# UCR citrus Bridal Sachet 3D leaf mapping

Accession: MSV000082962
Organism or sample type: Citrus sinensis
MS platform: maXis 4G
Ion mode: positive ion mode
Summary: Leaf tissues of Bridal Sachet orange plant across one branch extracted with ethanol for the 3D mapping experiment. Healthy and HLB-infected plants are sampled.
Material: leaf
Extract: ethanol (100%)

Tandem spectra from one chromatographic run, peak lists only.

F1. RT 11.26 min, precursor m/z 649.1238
649.122 | 999; 647.436 | 490; 133.087 | 422; 277.215 | 328; 177.111 | 311; 233.190 | 229; 89.061 | 178; 535.296 | 139; 163.112 | 122; 209.114 | 119; 165.082 | 110; 234.188 | 105; 645.361 | 96; 603.415 | 93; 211.135 | 91; 134.087 | 82; 207.139 | 79; 640.909 | 79; 147.079 | 76; 321.246 | 71; 233.146 | 68; 259.214 | 68; 107.081 | 65; 113.126 | 65; 259.189 | 65; 497.348 | 62; 517.300 | 62; 164.111 | 59.

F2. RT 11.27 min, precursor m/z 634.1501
634.150 | 999; 373.097 | 183; 357.064 | 119; 225.044 | 119; 374.099 | 110; 301.058 | 91; 223.064 | 83; 356.072 | 80; 224.063 | 69; 226.042 | 68; 227.037 | 67; 358.066 | 66; 287.004 | 65; 299.061 | 64; 300.060 | 57; 448.120 | 50; 302.057 | 48; 285.020 | 48; 447.112 | 47; 286.009 | 41; 362.028 | 38; 375.094 | 38; 371.096 | 37; 297.076 | 35; 446.121 | 33; 288.001 | 30; 376.096 | 30; 372.097 | 30.

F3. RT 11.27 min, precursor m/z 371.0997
355.066 | 999; 285.012 | 412; 356.068 | 206; 371.100 | 176; 91.056 | 138; 267.995 | 106; 303.020 | 94; 299.063 | 88; 357.077 | 82; 286.992 | 78; 206.995 | 68; 354.663 | 60; 214.990 | 56; 225.039 | 56; 167.057 | 54; 283.039 | 52; 331.287 | 52; 269.964 | 48; 154.928 | 46; 191.001 | 44; 300.060 | 44; 301.054 | 44; 198.013 | 40; 239.923 | 40; 242.925 | 40; 255.076 | 40; 268.985 | 40.

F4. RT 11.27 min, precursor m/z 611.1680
355.069 | 999; 299.061 | 641; 371.099 | 630; 223.062 | 477; 285.009 | 442; 359.028 | 348; 225.039 | 338; 356.069 | 314; 357.069 | 310; 372.099 | 299; 445.118 | 225; 286.006 | 201; 266.996 | 195; 268.977 | 190; 281.048 | 156; 373.098 | 148; 300.062 | 145; 224.067 | 131; 209.008 | 117; 609.389 | 115; 609.351 | 113; 150.045 | 99; 287.005 | 97; 609.427 | 94; 429.086 | 93; 169.034 | 78; 447.115 | 77; 226.041 | 75.

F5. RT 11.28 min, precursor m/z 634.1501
634.151 | 999; 223.064 | 136; 372.102 | 117; 357.062 | 115; 448.114 | 105; 374.097 | 103; 373.100 | 96; 300.057 | 87; 225.063 | 77; 375.096 | 73; 227.041 | 62; 285.004 | 62; 289.006 | 55; 371.100 | 55; 226.040 | 53; 302.063 | 52; 286.004 | 51; 299.068 | 48; 301.056 | 47; 449.111 | 42; 283.030 | 37; 298.084 | 35; 361.025 | 35; 228.040 | 33; 286.999 | 33; 617.391 | 33; 223.021 | 32; 358.073 | 32.

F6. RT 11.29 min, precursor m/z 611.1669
371.098 | 999; 285.009 | 903; 355.066 | 873; 609.423 | 525; 299.061 | 484; 359.020 | 459; 266.993 | 439; 268.978 | 404; 373.095 | 399; 445.120 | 394; 223.064 | 379; 372.101 | 333; 226.036 | 257; 283.005 | 257; 429.079 | 257; 286.009 | 247; 287.020 | 242; 307.178 | 237; 356.095 | 232; 283.029 | 212; 609.370 | 212; 167.051 | 207; 227.028 | 202; 504.111 | 192; 609.190 | 192; 356.071 | 187; 297.086 | 182; 609.223 | 177.

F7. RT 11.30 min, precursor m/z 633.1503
633.155 | 999; 373.095 | 214; 371.103 | 156; 374.099 | 155; 356.064 | 104; 300.061 | 103; 302.061 | 83; 301.061 | 79; 357.069 | 79; 299.072 | 77; 223.063 | 76; 225.045 | 69; 372.101 | 67; 285.007 | 66; 355.071 | 61; 224.065 | 59; 438.751 | 50; 191.089 | 48; 446.109 | 45; 287.007 | 44; 370.189 | 41; 373.053 | 40; 266.996 | 39; 87.052 | 37; 241.087 | 37; 225.021 | 35; 298.088 | 35; 448.107 | 35.

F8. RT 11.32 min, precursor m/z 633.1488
633.153 | 999; 355.065 | 159; 301.063 | 127; 299.057 | 118; 225.064 | 116; 226.042 | 114; 223.065 | 97; 373.093 | 90; 267.996 | 86; 631.400 | 86; 299.974 | 82; 254.142 | 80; 371.104 | 80; 372.097 | 75; 343.015 | 73; 216.873 | 67; 446.115 | 67; 200.067 | 60; 297.107 | 60; 630.929 | 60; 447.131 | 58; 580.801 | 58; 163.156 | 56; 323.105 | 56; 548.238 | 56; 87.043 | 54; 229.019 | 54; 463.184 | 52.

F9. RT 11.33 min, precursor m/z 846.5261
846.529 | 999; 842.571 | 152; 89.058 | 114; 807.993 | 96; 331.176 | 74; 419.231 | 67; 218.066 | 59; 675.367 | 58; 278.220 | 48; 233.187 | 45; 611.318 | 45; 669.407 | 45; 275.112 | 43; 433.197 | 43; 233.120 | 42; 596.328 | 42; 842.412 | 42; 844.570 | 42; 236.138 | 41; 282.805 | 41; 623.304 | 41; 713.431 | 41; 345.190 | 39; 436.226 | 39; 603.468 | 38; 287.136 | 36; 136.117 | 35; 350.698 | 35.

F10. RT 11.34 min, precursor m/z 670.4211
670.420 | 999; 199.092 | 43; 667.483 | 41; 435.221 | 36; 171.065 | 33; 243.113 | 29; 133.081 | 27; 597.319 | 24; 667.390 | 23; 127.037 | 23; 169.084 | 23; 134.087 | 21; 287.153 | 18; 347.166 | 18; 157.045 | 17; 331.167 | 16.

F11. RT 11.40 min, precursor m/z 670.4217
670.420 | 999; 331.172 | 37; 667.471 | 32; 243.118 | 30; 419.223 | 26; 127.034 | 23; 666.474 | 22; 435.211 | 22; 271.154 | 21; 391.192 | 20; 223.057 | 19; 172.073 | 19; 650.436 | 19; 579.108 | 17; 668.468 | 17; 89.059 | 17; 655.124 | 16; 667.413 | 16; 278.210 | 16; 667.323 | 16; 377.788 | 15; 403.228 | 15.

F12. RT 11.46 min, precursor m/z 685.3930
685.396 | 999; 683.397 | 173; 289.192 | 90; 132.985 | 56; 299.062 | 56; 150.097 | 54; 285.009 | 54; 639.161 | 54; 383.289 | 50; 683.490 | 48; 339.296 | 46; 402.902 | 46; 415.225 | 46; 429.083 | 46; 593.808 | 46; 682.406 | 46; 313.255 | 44; 388.807 | 44; 287.147 | 42; 551.073 | 42; 583.724 | 42; 588.343 | 42; 89.061 | 40; 523.395 | 40; 646.251 | 40; 307.149 | 38; 475.846 | 38; 639.087 | 38.

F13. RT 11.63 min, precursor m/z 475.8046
133.082 | 999; 277.213 | 977; 188.101 | 869; 89.057 | 814; 459.279 | 771; 177.111 | 749; 326.715 | 586; 467.794 | 586; 411.225 | 554; 475.803 | 543; 467.295 | 510; 464.806 | 467; 221.135 | 445; 411.721 | 445; 315.188 | 423; 408.741 | 402; 473.356 | 369; 215.105 | 358; 385.195 | 347; 131.089 | 337; 150.062 | 337; 275.057 | 337; 278.221 | 337; 436.293 | 337; 266.109 | 326; 339.161 | 326; 345.749 | 326; 121.068 | 315.

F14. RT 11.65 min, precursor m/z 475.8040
464.818 | 999; 411.225 | 873; 89.056 | 715; 233.193 | 673; 121.062 | 515; 411.721 | 494; 133.090 | 442; 287.148 | 421; 467.281 | 410; 165.098 | 400; 321.236 | 379; 400.240 | 368; 459.280 | 368; 144.077 | 358; 297.109 | 358; 371.121 | 358; 409.242 | 347; 475.800 | 347; 209.117 | 337; 408.691 | 337; 277.214 | 326; 89.024 | 305; 268.981 | 305; 153.084 | 294; 326.205 | 284; 221.125 | 273; 304.192 | 273; 359.196 | 273.

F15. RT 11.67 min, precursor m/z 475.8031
133.085 | 999; 165.092 | 878; 89.060 | 794; 411.225 | 775; 324.254 | 625; 177.121 | 579; 210.115 | 551; 464.809 | 467; 465.321 | 458; 221.136 | 439; 150.062 | 430; 459.284 | 420; 467.281 | 420; 278.217 | 411; 411.729 | 411; 225.040 | 373; 117.088 | 364; 166.095 | 355; 191.104 | 345; 239.090 | 345; 468.302 | 345; 131.050 | 327; 277.073 | 327; 188.097 | 308; 419.241 | 280; 149.094 | 271; 164.104 | 271; 353.812 | 271.

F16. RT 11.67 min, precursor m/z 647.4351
277.215 | 999; 131.069 | 991; 89.058 | 887; 647.443 | 791; 233.190 | 759; 644.369 | 599; 133.087 | 567; 165.089 | 471; 149.102 | 296; 207.133 | 296; 167.107 | 272; 154.968 | 256; 536.319 | 256; 572.647 | 240; 611.113 | 240; 145.080 | 232; 315.269 | 224; 322.242 | 224; 383.271 | 216; 535.300 | 216; 291.228 | 208; 320.243 | 200; 640.912 | 200; 234.190 | 192; 442.274 | 192; 643.894 | 192; 147.083 | 184; 175.092 | 184.

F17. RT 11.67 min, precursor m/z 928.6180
928.624 | 999; 757.484 | 299; 233.188 | 200; 277.219 | 165; 177.110 | 150; 529.301 | 123; 247.015 | 108; 923.030 | 108; 147.079 | 99; 234.188 | 96; 758.465 | 96; 923.985 | 93; 133.077 | 90; 301.895 | 90; 653.222 | 90; 759.342 | 90; 115.053 | 87; 789.452 | 87; 418.797 | 84; 89.058 | 81; 279.144 | 78; 502.675 | 78; 576.953 | 78; 121.062 | 72; 149.089 | 72; 402.762 | 72; 736.526 | 72; 287.143 | 69.

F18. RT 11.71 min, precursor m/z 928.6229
928.621 | 999; 757.475 | 315; 911.594 | 261; 133.083 | 232; 193.125 | 199; 923.999 | 199; 736.524 | 145; 165.086 | 133; 881.462 | 124; 912.601 | 124; 758.473 | 120; 773.958 | 120; 277.216 | 116; 233.186 | 112; 895.094 | 112; 205.063 | 108; 145.960 | 104; 669.430 | 100; 704.968 | 100; 201.105 | 95; 351.199 | 95; 481.120 | 95; 742.401 | 95; 925.970 | 95; 244.868 | 91; 448.756 | 87; 652.640 | 87; 231.179 | 83.

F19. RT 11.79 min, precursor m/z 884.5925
884.590 | 999; 233.188 | 143; 89.058 | 127; 713.440 | 113; 133.084 | 101; 867.571 | 72; 277.219 | 51; 234.193 | 41; 177.114 | 40; 134.088 | 38; 284.835 | 35; 683.379 | 32; 280.164 | 30; 867.526 | 29; 347.261 | 28; 837.968 | 28; 131.067 | 27; 756.435 | 27; 757.449 | 27; 91.053 | 26; 321.242 | 25; 670.412 | 25; 714.410 | 25; 880.479 | 25; 147.068 | 24; 159.119 | 24; 310.193 | 24; 223.091 | 24.

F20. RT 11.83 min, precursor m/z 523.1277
523.125 | 999; 521.309 | 352; 225.041 | 116; 520.332 | 105; 504.147 | 97; 254.153 | 66; 89.057 | 64; 512.347 | 63; 121.059 | 55; 107.070 | 50; 451.098 | 48; 188.126 | 43; 314.981 | 43; 133.085 | 42; 304.193 | 42; 149.106 | 41; 273.129 | 41; 227.018 | 39; 324.335 | 39; 412.207 | 39; 487.096 | 39; 496.253 | 39; 520.832 | 38; 163.002 | 36; 177.102 | 36; 226.021 | 36; 347.017 | 36; 361.023 | 36.

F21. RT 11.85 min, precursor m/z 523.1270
521.311 | 999; 523.134 | 843; 503.306 | 383; 520.332 | 374; 487.112 | 369; 133.084 | 341; 299.057 | 246; 254.136 | 241; 144.084 | 161; 472.726 | 151; 177.109 | 147; 504.309 | 147; 228.019 | 137; 209.114 | 133; 283.029 | 133; 345.982 | 123; 113.059 | 118; 300.058 | 118; 472.314 | 118; 511.825 | 118; 227.035 | 114; 224.069 | 109; 225.042 | 109; 277.227 | 109; 157.060 | 104; 208.027 | 104; 218.917 | 104; 361.021 | 104.

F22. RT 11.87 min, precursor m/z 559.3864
559.390 | 999; 133.087 | 301; 277.222 | 277; 233.196 | 210; 221.124 | 167; 251.991 | 137; 322.249 | 134; 177.108 | 107; 165.085 | 104; 227.128 | 94; 447.267 | 94; 557.159 | 90; 250.187 | 87; 499.175 | 87; 388.122 | 84; 191.116 | 80; 295.089 | 80; 540.274 | 80; 556.175 | 80; 80.948 | 77; 166.090 | 77; 209.118 | 77; 342.772 | 77; 205.103 | 74; 390.105 | 74; 147.109 | 70; 211.131 | 70; 381.100 | 70.

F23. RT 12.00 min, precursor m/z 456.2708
456.270 | 999; 133.083 | 178; 445.275 | 105; 277.205 | 100; 389.217 | 97; 389.714 | 89; 329.171 | 81; 321.245 | 79; 232.132 | 76; 453.386 | 71; 453.811 | 68; 246.103 | 66; 453.776 | 66; 226.115 | 63; 166.091 | 60; 260.166 | 60; 375.188 | 60; 209.112 | 58; 317.178 | 55; 326.213 | 55; 348.719 | 55; 451.224 | 55; 255.139 | 52; 205.911 | 50; 234.189 | 50; 257.132 | 50; 419.212 | 50; 361.214 | 47.

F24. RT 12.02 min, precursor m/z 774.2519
371.097 | 999; 299.059 | 917; 285.007 | 818; 356.067 | 801; 355.064 | 573; 225.039 | 479; 445.128 | 426; 359.030 | 409; 372.097 | 386; 771.438 | 368; 300.059 | 356; 239.088 | 292; 283.262 | 281; 175.133 | 251; 298.085 | 251; 714.461 | 245; 167.057 | 240; 183.050 | 240; 223.067 | 240; 743.540 | 240; 541.128 | 234; 361.036 | 228; 373.099 | 222; 713.441 | 216; 357.060 | 204; 362.023 | 204; 373.024 | 204; 287.011 | 193.

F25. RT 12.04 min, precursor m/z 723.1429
723.139 | 999; 233.190 | 240; 623.380 | 208; 581.373 | 203; 670.424 | 158; 145.071 | 145; 205.103 | 136; 323.906 | 136; 191.104 | 127; 580.645 | 122; 141.088 | 118; 333.141 | 118; 615.743 | 113; 207.134 | 108; 379.735 | 108; 356.211 | 104; 517.225 | 104; 720.536 | 99; 721.159 | 99; 159.077 | 95; 708.340 | 95; 623.417 | 90; 680.448 | 90; 310.285 | 81; 421.772 | 81; 707.512 | 81; 582.399 | 77; 385.808 | 72.

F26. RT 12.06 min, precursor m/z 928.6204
928.620 | 999; 757.469 | 356; 233.190 | 166; 758.473 | 155; 911.598 | 111; 759.475 | 81; 119.082 | 78; 177.115 | 75; 277.207 | 73; 87.047 | 70; 133.084 | 68; 912.601 | 66; 396.863 | 63; 925.027 | 63; 171.059 | 58; 612.381 | 55; 175.092 | 53; 197.115 | 53; 159.114 | 50; 167.099 | 50; 142.948 | 45; 165.095 | 45; 353.224 | 45; 113.058 | 42; 121.061 | 42; 131.083 | 42; 184.889 | 42; 860.405 | 42.

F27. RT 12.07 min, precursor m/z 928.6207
928.628 | 999; 177.110 | 149; 759.479 | 143; 277.224 | 134; 911.583 | 126; 757.464 | 113; 89.059 | 110; 233.190 | 99; 669.409 | 84; 713.445 | 82; 134.090 | 65; 925.019 | 60; 210.990 | 56; 80.946 | 54; 367.226 | 54; 131.089 | 52; 195.960 | 52; 247.215 | 52; 403.944 | 50; 926.670 | 48; 155.065 | 47; 167.102 | 47; 758.539 | 47; 236.976 | 45; 489.125 | 45; 543.138 | 45; 133.089 | 43; 323.249 | 41.

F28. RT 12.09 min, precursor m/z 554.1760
554.173 | 999; 551.323 | 304; 551.628 | 103; 133.086 | 101; 97.012 | 56; 277.215 | 56; 158.955 | 54; 464.711 | 52; 551.206 | 52; 552.298 | 52; 523.309 | 50; 522.309 | 49; 552.174 | 49; 89.060 | 47; 287.148 | 45; 293.128 | 45; 247.945 | 44; 190.899 | 42; 269.001 | 40; 548.349 | 40; 227.036 | 38; 277.069 | 38; 292.127 | 38; 346.789 | 38; 387.239 | 38; 552.622 | 38; 133.063 | 37; 177.101 | 37.

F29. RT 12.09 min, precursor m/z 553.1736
553.175 | 999; 551.319 | 284; 551.630 | 158; 225.038 | 92; 550.642 | 91; 546.825 | 54; 227.039 | 50; 388.246 | 49; 404.736 | 47; 361.190 | 44; 291.140 | 42; 321.170 | 40; 151.023 | 39; 311.346 | 39; 549.874 | 39; 551.546 | 39; 401.168 | 37; 459.226 | 37; 231.081 | 35; 538.449 | 35; 135.112 | 34; 230.919 | 34; 285.026 | 34; 289.014 | 34; 421.194 | 34; 551.229 | 34; 294.124 | 30; 317.207 | 30.

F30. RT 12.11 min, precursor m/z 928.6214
928.623 | 999; 757.469 | 422; 758.474 | 200; 233.188 | 103; 277.214 | 93; 911.601 | 91; 89.057 | 79; 165.084 | 75; 313.270 | 74; 567.310 | 74; 926.673 | 74; 234.210 | 68; 669.472 | 68; 625.399 | 65; 133.087 | 63; 131.080 | 51; 216.089 | 51; 913.601 | 51; 129.062 | 49; 217.092 | 49; 223.063 | 49; 267.986 | 49; 626.393 | 47; 235.165 | 46; 244.016 | 46; 732.290 | 46; 346.787 | 44; 119.048 | 42.

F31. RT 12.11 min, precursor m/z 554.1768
554.178 | 999; 551.318 | 721; 552.314 | 487; 135.115 | 195; 551.626 | 185; 439.793 | 166; 123.026 | 161; 215.088 | 151; 168.977 | 136; 499.111 | 136; 298.344 | 127; 465.353 | 122; 80.948 | 117; 107.079 | 117; 316.083 | 117; 228.038 | 112; 231.137 | 112; 301.060 | 107; 191.063 | 102; 439.729 | 102; 551.269 | 102; 552.369 | 102; 95.086 | 97; 184.901 | 97; 226.041 | 97; 283.244 | 97; 286.047 | 97; 287.139 | 97.

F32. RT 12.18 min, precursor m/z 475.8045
89.060 | 999; 475.803 | 766; 467.292 | 758; 407.204 | 741; 233.189 | 716; 459.271 | 682; 467.795 | 591; 133.083 | 575; 177.110 | 566; 221.137 | 566; 121.064 | 541; 411.229 | 450; 113.129 | 425; 282.179 | 416; 368.250 | 416; 254.138 | 383; 362.250 | 358; 464.807 | 341; 209.106 | 333; 409.253 | 333; 199.092 | 325; 473.354 | 325; 215.128 | 291; 409.751 | 291; 199.132 | 283; 439.239 | 283; 299.009 | 275; 353.227 | 266.

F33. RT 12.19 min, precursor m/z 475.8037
133.082 | 999; 177.107 | 999; 475.803 | 775; 265.162 | 707; 467.781 | 685; 89.056 | 674; 437.240 | 618; 464.806 | 584; 467.290 | 584; 113.131 | 550; 278.214 | 528; 226.118 | 505; 400.228 | 483; 408.756 | 483; 411.234 | 483; 326.714 | 471; 188.104 | 449; 459.271 | 427; 460.275 | 427; 464.193 | 427; 473.329 | 427; 87.045 | 415; 233.188 | 404; 93.068 | 393; 193.116 | 382; 197.106 | 370; 277.216 | 370; 420.248 | 359.

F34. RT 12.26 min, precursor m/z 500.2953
500.297 | 999; 489.808 | 366; 489.297 | 320; 282.174 | 226; 497.319 | 211; 498.328 | 202; 144.080 | 192; 188.106 | 189; 89.061 | 183; 284.807 | 177; 165.090 | 152; 495.259 | 140; 472.150 | 127; 292.151 | 121; 259.176 | 96; 336.180 | 96; 399.249 | 96; 373.209 | 93; 433.752 | 93; 190.903 | 90; 102.067 | 87; 133.077 | 87; 226.953 | 84; 234.212 | 84; 326.708 | 84; 497.814 | 84; 232.124 | 81; 427.296 | 81.

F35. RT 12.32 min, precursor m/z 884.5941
884.595 | 999; 713.446 | 215; 233.187 | 149; 89.059 | 140; 277.214 | 105; 714.442 | 98; 234.189 | 71; 121.060 | 69; 869.564 | 63; 177.112 | 61; 868.571 | 54; 867.584 | 45; 165.088 | 42; 645.480 | 40; 715.459 | 37; 133.084 | 36; 151.034 | 35; 171.089 | 35; 882.629 | 35; 277.170 | 32; 713.392 | 32; 278.224 | 31; 188.056 | 30; 191.122 | 30; 465.240 | 29; 611.330 | 29; 147.081 | 28; 207.170 | 28.

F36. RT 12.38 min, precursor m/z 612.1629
299.061 | 999; 297.080 | 953; 355.068 | 759; 225.042 | 616; 223.061 | 609; 300.062 | 280; 356.068 | 245; 371.100 | 192; 298.082 | 168; 224.064 | 154; 301.058 | 147; 373.082 | 147; 357.067 | 124; 281.048 | 114; 612.160 | 114; 266.999 | 109; 283.029 | 96; 226.043 | 80; 285.007 | 71; 207.030 | 69; 282.050 | 63; 609.358 | 58; 374.080 | 54; 610.359 | 54; 372.105 | 48; 227.030 | 47; 375.074 | 43.

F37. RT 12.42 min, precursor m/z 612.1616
297.080 | 999; 299.060 | 978; 225.041 | 843; 223.062 | 778; 355.069 | 720; 300.060 | 388; 371.101 | 306; 356.071 | 305; 298.081 | 227; 373.080 | 219; 285.008 | 209; 283.030 | 195; 226.043 | 194; 357.068 | 184; 301.060 | 184; 281.051 | 180; 224.066 | 130; 227.040 | 126; 266.997 | 126; 286.008 | 109; 372.101 | 100; 207.031 | 76; 191.000 | 71; 610.364 | 71; 287.009 | 67; 209.012 | 63; 374.077 | 63; 609.363 | 63.

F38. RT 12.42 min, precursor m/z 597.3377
299.060 | 999; 597.337 | 959; 297.082 | 583; 225.042 | 483; 355.066 | 435; 300.061 | 365; 223.064 | 320; 595.337 | 230; 298.080 | 151; 356.068 | 150; 281.054 | 131; 283.024 | 131; 357.061 | 131; 371.097 | 100; 285.002 | 96; 301.061 | 96; 226.038 | 90; 282.053 | 88; 227.032 | 83; 373.096 | 82; 356.044 | 78; 285.033 | 68; 207.029 | 63; 191.000 | 60; 180.101 | 47; 284.278 | 47; 409.086 | 47; 184.887 | 44.

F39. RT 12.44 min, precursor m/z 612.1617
299.059 | 999; 225.041 | 780; 355.068 | 724; 297.080 | 704; 223.061 | 660; 356.071 | 241; 298.081 | 233; 373.082 | 217; 300.062 | 215; 371.101 | 214; 357.066 | 169; 285.008 | 136; 224.063 | 136; 281.049 | 122; 301.055 | 121; 226.042 | 118; 283.030 | 108; 372.099 | 101; 266.996 | 88; 209.011 | 80; 227.025 | 71; 595.143 | 52; 609.354 | 50; 286.006 | 49; 375.084 | 46; 612.159 | 46; 282.049 | 43; 268.973 | 41.

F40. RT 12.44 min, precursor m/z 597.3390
597.340 | 999; 299.058 | 541; 355.067 | 425; 595.348 | 276; 297.081 | 253; 225.039 | 223; 356.069 | 204; 285.008 | 155; 298.081 | 145; 300.062 | 144; 223.056 | 132; 371.102 | 132; 281.050 | 92; 357.064 | 77; 373.072 | 77; 227.042 | 68; 339.035 | 61; 414.880 | 61; 226.041 | 60; 89.061 | 53; 268.991 | 50; 286.018 | 48; 246.100 | 41; 300.106 | 41; 516.307 | 41; 283.039 | 36; 420.970 | 35; 194.992 | 32.

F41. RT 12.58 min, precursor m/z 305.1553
305.157 | 999; 258.084 | 60; 137.944 | 48; 193.142 | 46; 303.135 | 27.

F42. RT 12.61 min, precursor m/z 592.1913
575.167 | 999; 225.043 | 952; 299.061 | 651; 576.161 | 485; 223.060 | 437; 503.106 | 316; 577.158 | 313; 300.062 | 276; 281.051 | 219; 283.028 | 167; 590.392 | 164; 261.083 | 154; 149.044 | 146; 209.013 | 146; 285.008 | 139; 89.058 | 129; 559.137 | 124; 578.158 | 117; 561.121 | 107; 226.050 | 104; 360.030 | 104; 344.968 | 99; 415.035 | 95; 167.056 | 94; 490.066 | 90; 224.989 | 89; 419.998 | 89; 504.105 | 80.

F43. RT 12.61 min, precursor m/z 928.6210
928.622 | 999; 757.468 | 432; 758.480 | 269; 911.603 | 166; 233.187 | 142; 277.211 | 114; 131.070 | 65; 265.167 | 62; 759.482 | 59; 89.056 | 58; 799.523 | 56; 912.588 | 55; 134.088 | 53; 924.017 | 50; 317.168 | 49; 585.405 | 46; 121.077 | 44; 148.083 | 44; 221.130 | 44; 452.102 | 44; 149.091 | 40; 183.097 | 40; 843.841 | 40; 507.276 | 38; 626.405 | 38; 321.249 | 37; 801.504 | 37; 802.520 | 37.

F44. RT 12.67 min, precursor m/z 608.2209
277.110 | 999; 225.041 | 950; 371.103 | 449; 605.417 | 446; 372.099 | 395; 226.046 | 305; 207.029 | 201; 283.026 | 166; 355.068 | 166; 606.412 | 158; 227.034 | 150; 209.002 | 144; 89.061 | 139; 279.101 | 133; 278.112 | 131; 299.053 | 131; 209.021 | 109; 605.895 | 109; 295.120 | 106; 123.083 | 103; 219.182 | 98; 351.118 | 93; 389.031 | 90; 523.306 | 90; 297.081 | 87; 434.240 | 87; 279.149 | 82; 177.111 | 79.

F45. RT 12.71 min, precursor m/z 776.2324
371.100 | 999; 299.060 | 915; 355.067 | 630; 225.041 | 620; 285.008 | 549; 445.119 | 483; 223.062 | 462; 372.101 | 399; 359.027 | 386; 297.082 | 242; 356.069 | 239; 373.097 | 224; 446.118 | 166; 429.087 | 163; 300.061 | 158; 167.054 | 156; 447.117 | 148; 301.057 | 143; 283.028 | 141; 503.106 | 139; 266.997 | 127; 360.025 | 120; 281.050 | 114; 357.065 | 108; 361.026 | 108; 149.043 | 98; 226.043 | 94; 286.008 | 86.

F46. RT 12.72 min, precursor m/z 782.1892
782.186 | 999; 373.098 | 626; 371.101 | 381; 372.100 | 349; 225.042 | 339; 299.060 | 323; 357.066 | 229; 356.068 | 228; 355.068 | 223; 447.118 | 219; 301.057 | 205; 223.063 | 187; 300.060 | 181; 285.007 | 170; 374.096 | 166; 287.003 | 164; 359.027 | 162; 431.085 | 144; 226.040 | 141; 361.027 | 140; 227.038 | 136; 713.439 | 113; 286.009 | 113; 505.101 | 110; 358.068 | 109; 360.025 | 94; 297.079 | 91; 375.097 | 89.

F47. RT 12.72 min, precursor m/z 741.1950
299.061 | 999; 239.090 | 416; 429.088 | 342; 300.065 | 326; 503.111 | 300; 355.067 | 287; 669.418 | 260; 359.027 | 210; 167.054 | 200; 301.056 | 196; 504.107 | 182; 225.046 | 172; 149.043 | 165; 344.975 | 149; 281.049 | 137; 266.994 | 117; 147.062 | 111; 430.086 | 111; 356.065 | 108; 431.092 | 108; 285.007 | 98; 415.041 | 87; 360.035 | 85; 505.091 | 82; 737.487 | 76; 418.993 | 74; 670.425 | 68; 738.486 | 68.

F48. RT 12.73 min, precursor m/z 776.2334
371.100 | 999; 355.068 | 946; 299.061 | 778; 225.042 | 573; 285.009 | 478; 445.122 | 452; 223.062 | 423; 359.029 | 393; 372.102 | 344; 356.068 | 272; 373.097 | 267; 300.061 | 250; 429.089 | 247; 446.122 | 228; 297.079 | 217; 773.448 | 209; 357.069 | 164; 167.055 | 150; 266.996 | 146; 360.026 | 144; 774.450 | 132; 281.050 | 131; 503.107 | 127; 505.109 | 115; 447.121 | 113; 301.061 | 110; 430.090 | 106; 283.029 | 105.

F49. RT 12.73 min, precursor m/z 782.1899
782.189 | 999; 373.098 | 440; 357.068 | 360; 372.104 | 346; 223.062 | 305; 225.043 | 287; 355.071 | 260; 447.123 | 243; 299.060 | 242; 361.026 | 242; 371.099 | 234; 286.009 | 217; 285.005 | 211; 301.059 | 187; 356.072 | 184; 713.441 | 175; 448.116 | 152; 300.059 | 151; 445.110 | 133; 287.003 | 126; 780.514 | 119; 374.090 | 118; 358.069 | 113; 297.082 | 111; 167.051 | 108; 429.091 | 105; 227.039 | 103; 282.049 | 102.

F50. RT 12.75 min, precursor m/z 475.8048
177.113 | 999; 89.058 | 878; 133.087 | 698; 277.212 | 576; 165.091 | 439; 467.286 | 349; 408.745 | 328; 411.726 | 317; 326.711 | 238; 459.276 | 238; 408.205 | 233; 147.081 | 227; 409.252 | 227; 467.794 | 217; 203.117 | 196; 235.232 | 174; 465.312 | 169; 200.105 | 159; 465.809 | 159; 93.077 | 153; 166.092 | 153; 272.176 | 153; 137.012 | 148; 440.280 | 148; 278.222 | 143; 311.121 | 143; 432.749 | 143; 135.111 | 137.

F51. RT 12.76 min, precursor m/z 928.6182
928.625 | 999; 757.469 | 575; 758.474 | 287; 233.189 | 240; 89.057 | 113; 911.597 | 100; 277.215 | 97; 133.084 | 81; 801.513 | 58; 670.449 | 55; 175.100 | 52; 845.521 | 52; 713.451 | 51; 316.182 | 48; 243.120 | 46; 373.084 | 46; 278.217 | 43; 694.444 | 43; 924.007 | 43; 375.941 | 42; 147.076 | 41; 149.095 | 41; 177.116 | 41; 818.276 | 41; 925.457 | 41; 131.078 | 39; 759.478 | 39; 178.115 | 38.
